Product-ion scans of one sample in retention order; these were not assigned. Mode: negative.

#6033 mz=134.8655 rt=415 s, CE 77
134.8304  1, 134.8390  1, 134.8656  100, 134.8929  4, 134.9085  1

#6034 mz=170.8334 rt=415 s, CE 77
51.0065  2, 84.0425  2, 112.0538  2, 170.8336  100

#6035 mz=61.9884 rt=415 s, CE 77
45.9935  7, 61.9885  100

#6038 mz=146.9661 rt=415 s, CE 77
45.9936  4, 61.9885  100

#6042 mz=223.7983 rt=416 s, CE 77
123.9022  100, 125.9000  99, 134.8656  2, 223.7984  34

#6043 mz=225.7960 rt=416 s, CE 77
123.9023  25, 125.9000  100, 127.8975  27, 225.7961  16

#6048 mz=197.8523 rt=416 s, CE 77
45.9938  6, 55.5756  5, 56.5541  5, 61.9884  100, 141.8461  4, 152.4378  5

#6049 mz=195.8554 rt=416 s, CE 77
45.9937  7, 61.9884  100, 77.8908  6, 195.8563  6

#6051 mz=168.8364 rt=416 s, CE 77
100.9894  2, 125.0697  2, 134.8659  2, 168.8365  100

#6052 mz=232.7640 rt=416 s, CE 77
132.8680  78, 134.8655  100, 214.9139  2, 232.7633  7

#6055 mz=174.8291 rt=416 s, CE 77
46.0722  5, 61.9399  4, 114.8708  4, 174.8286  100

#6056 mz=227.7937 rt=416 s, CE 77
125.9000  100, 127.8975  99, 177.0230  4, 227.7944  29

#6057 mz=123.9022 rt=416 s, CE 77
45.9675  2, 72.9520  2, 82.0413  3, 94.0295  3, 123.9023  100

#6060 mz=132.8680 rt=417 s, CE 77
132.8337  1, 132.8410  1, 132.8681  100, 132.8893  1, 132.8937  1, 132.9109  1

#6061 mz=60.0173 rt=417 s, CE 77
60.0173  100

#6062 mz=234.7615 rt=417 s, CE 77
59.0139  7, 132.8680  19, 134.8655  100, 136.8630  45, 234.7615  10

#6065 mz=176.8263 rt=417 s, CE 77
40.5229  15, 101.7090  15, 118.5845  16, 176.8271  100

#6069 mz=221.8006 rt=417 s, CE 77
123.9023  100, 221.8007  17

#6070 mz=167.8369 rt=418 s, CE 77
132.8681  100, 167.8369  9

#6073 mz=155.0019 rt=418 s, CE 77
48.9643  84, 53.3918  77, 68.6929  79, 75.4771  79, 80.3129  100, 99.7044  95

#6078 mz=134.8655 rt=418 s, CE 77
134.8306  1, 134.8378  1, 134.8656  100, 134.8942  4, 134.9084  1

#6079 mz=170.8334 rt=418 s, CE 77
115.0998  1, 124.8507  1, 170.8335  100

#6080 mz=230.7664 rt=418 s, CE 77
132.8681  100, 230.7663  7

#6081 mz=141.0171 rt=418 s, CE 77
59.0139  100

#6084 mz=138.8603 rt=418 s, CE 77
70.5224  4, 71.7101  4, 84.4812  4, 110.1047  4, 138.8604  100

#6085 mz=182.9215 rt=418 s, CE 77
59.0137  8, 59.9155  5, 83.0252  100, 114.9207  13, 182.9216  17

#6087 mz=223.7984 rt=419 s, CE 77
123.9022  100, 125.8999  93, 223.7984  34

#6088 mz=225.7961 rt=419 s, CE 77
123.9023  25, 125.9000  100, 127.8975  26, 225.7959  17

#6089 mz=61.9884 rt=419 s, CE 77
45.9935  9, 61.9885  100

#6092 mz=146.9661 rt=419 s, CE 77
45.7291  2, 45.9937  2, 61.9885  100, 89.0636  2

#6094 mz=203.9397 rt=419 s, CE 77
57.1446  28, 69.7548  31, 75.7654  34, 104.5545  32, 106.0415  96, 114.7048  31, 115.6915  37, 125.9001  100, 137.4901  31

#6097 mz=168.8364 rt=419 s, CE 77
69.0093  3, 134.8646  4, 145.1309  3, 160.1751  3, 168.8365  100

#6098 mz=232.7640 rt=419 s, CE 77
132.8681  72, 134.8656  100, 214.9141  2, 232.7634  10

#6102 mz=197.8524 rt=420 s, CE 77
57.2367  5, 61.9884  100, 94.3465  5, 96.7515  5

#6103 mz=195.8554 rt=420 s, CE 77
61.9885  100, 78.9898  6, 159.8965  6, 160.8416  8

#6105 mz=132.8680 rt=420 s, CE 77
132.8335  1, 132.8410  1, 132.8681  100, 132.9108  1

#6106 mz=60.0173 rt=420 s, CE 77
60.0173  100

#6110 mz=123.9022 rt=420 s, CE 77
41.0145  4, 55.2611  2, 108.4810  2, 123.9023  100

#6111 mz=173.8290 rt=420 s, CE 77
77.9815  6, 136.8630  100, 138.8602  37, 173.8299  34

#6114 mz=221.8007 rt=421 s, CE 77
123.9023  100, 221.8007  17

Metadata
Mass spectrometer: Thermo Orbitrap Exploris 240
Run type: blank
Run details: material: Bacterial cells
Study: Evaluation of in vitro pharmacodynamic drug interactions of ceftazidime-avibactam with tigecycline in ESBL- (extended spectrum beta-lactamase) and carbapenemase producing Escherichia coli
